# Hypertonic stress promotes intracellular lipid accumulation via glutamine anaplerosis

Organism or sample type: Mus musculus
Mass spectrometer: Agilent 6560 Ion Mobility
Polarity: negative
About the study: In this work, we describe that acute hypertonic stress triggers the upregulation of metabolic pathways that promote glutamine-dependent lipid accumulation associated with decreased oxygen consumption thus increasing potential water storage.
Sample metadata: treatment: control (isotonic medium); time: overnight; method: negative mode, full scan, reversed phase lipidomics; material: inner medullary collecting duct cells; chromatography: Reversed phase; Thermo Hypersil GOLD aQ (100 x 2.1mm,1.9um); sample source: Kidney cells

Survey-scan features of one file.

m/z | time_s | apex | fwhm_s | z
263.005 | 458 | 8.1e3 | 20 | -
389.009 | 459 | 9.5e3 | 112 | -
305.020 | 459 | 8.3e3 | 7 | -
287.000 | 460 | 1.1e4 | 53 | -
254.995 | 461 | 9.6e3 | 15 | -
295.001 | 461 | 8.1e3 | 11 | -
242.988 | 462 | 1.1e4 | 43 | -
273.009 | 462 | 1.0e4 | 21 | -
401.009 | 463 | 1.2e4 | 161 | -
395.011 | 463 | 1.1e4 | 144 | -
325.274 | 463 | 1.1e4 | 10 | -
427.322 | 463 | 8.9e3 | 9 | -
283.004 | 463 | 8.3e3 | 13 | -
399.010 | 464 | 1.0e4 | 29 | -
533.022 | 465 | 9.8e3 | 37 | -
297.001 | 465 | 9.0e3 | 21 | -
244.998 | 465 | 7.6e3 | 14 | -
242.991 | 466 | 1.0e4 | 6 | -
337.000 | 467 | 9.7e3 | 15 | -
508.340 | 470 | 1.7e4 | 10 | 1
230.998 | 470 | 8.6e3 | 17 | -
335.008 | 470 | 8.3e3 | 5 | -
219.004 | 470 | 8.2e3 | 20 | -
304.999 | 471 | 9.3e3 | 8 | -
559.029 | 474 | 8.7e3 | 8 | -
359.004 | 475 | 1.0e4 | 101 | -
451.016 | 475 | 1.0e4 | 94 | -
299.002 | 475 | 9.6e3 | 84 | -
254.988 | 475 | 9.3e3 | 14 | -
387.014 | 476 | 1.0e4 | 71 | -
560.372 | 477 | 1.4e4 | 9 | 1
242.992 | 477 | 1.2e4 | 10 | -
285.001 | 477 | 1.0e4 | 47 | -
353.008 | 477 | 9.5e3 | 115 | -
315.004 | 477 | 8.0e3 | 22 | -
317.005 | 478 | 1.1e4 | 67 | -
369.008 | 478 | 9.7e3 | 11 | -
337.007 | 478 | 9.6e3 | 36 | -
507.022 | 478 | 9.6e3 | 130 | -
218.999 | 478 | 8.3e3 | 6 | -
345.009 | 479 | 1.0e4 | 37 | -
313.008 | 479 | 1.0e4 | 36 | -
379.009 | 479 | 9.9e3 | 182 | -
295.004 | 479 | 8.9e3 | 14 | -
244.998 | 479 | 7.8e3 | 10 | -
265.009 | 479 | 7.7e3 | 10 | -
425.310 | 480 | 9.9e3 | 7 | -
329.006 | 480 | 9.1e3 | 83 | -
327.005 | 480 | 8.9e3 | 15 | -
393.011 | 480 | 8.8e3 | 27 | -
276.992 | 481 | 9.6e3 | 15 | -
267.001 | 481 | 8.8e3 | 30 | -
453.394 | 482 | 1.1e4 | 20 | -
415.232 | 483 | 7.7e3 | 10 | -
165.019 | 484 | 1.7e4 | 9 | -
648.424 | 484 | 9.1e3 | 8 | -
139.006 | 484 | 9.1e3 | 8 | -
539.467 | 484 | 8.4e3 | 25 | -
265.148 | 484 | 8.3e3 | 5 | -
185.028 | 485 | 1.5e4 | 9 | -
173.045 | 485 | 1.3e4 | 12 | -
231.087 | 485 | 9.1e3 | 9 | -
357.190 | 485 | 7.9e3 | 27 | -
431.017 | 486 | 9.2e3 | 10 | -
296.997 | 488 | 9.2e3 | 7 | -
459.017 | 489 | 8.9e3 | 38 | -
264.996 | 489 | 8.8e3 | 13 | -
229.144 | 489 | 8.1e3 | 203 | -
411.013 | 491 | 8.9e3 | 22 | -
523.022 | 491 | 8.4e3 | 61 | -
321.007 | 492 | 1.1e4 | 152 | -
254.987 | 492 | 9.6e3 | 8 | -
560.372 | 494 | 1.4e4 | 9 | 1
387.011 | 494 | 9.5e3 | 14 | -
335.006 | 494 | 9.3e3 | 17 | -
250.994 | 494 | 8.1e3 | 16 | -
336.999 | 495 | 9.4e3 | 13 | -
231.004 | 495 | 8.6e3 | 38 | -
441.338 | 495 | 7.8e3 | 8 | -
283.003 | 496 | 1.0e4 | 38 | -
337.028 | 497 | 8.1e3 | 13 | -
265.009 | 497 | 7.7e3 | 26 | -
266.988 | 498 | 8.6e3 | 17 | -
276.996 | 499 | 1.2e4 | 46 | -
273.010 | 499 | 1.1e4 | 36 | -
241.007 | 499 | 1.0e4 | 103 | -
325.002 | 499 | 9.5e3 | 94 | -
315.005 | 499 | 8.7e3 | 7 | -
335.002 | 500 | 9.0e3 | 6 | -
267.006 | 500 | 9.0e3 | 24 | -
409.010 | 500 | 8.8e3 | 138 | -
305.020 | 500 | 8.6e3 | 13 | -
915.598 | 501 | 1.6e4 | 7 | 1
255.005 | 501 | 7.7e3 | 4 | -
369.004 | 502 | 1.1e4 | 27 | -
230.987 | 502 | 9.3e3 | 38 | -
254.987 | 503 | 8.5e3 | 5 | -
335.007 | 503 | 7.7e3 | 11 | -
533.025 | 505 | 8.7e3 | 23 | -
582.413 | 506 | 1.5e4 | 10 | 1
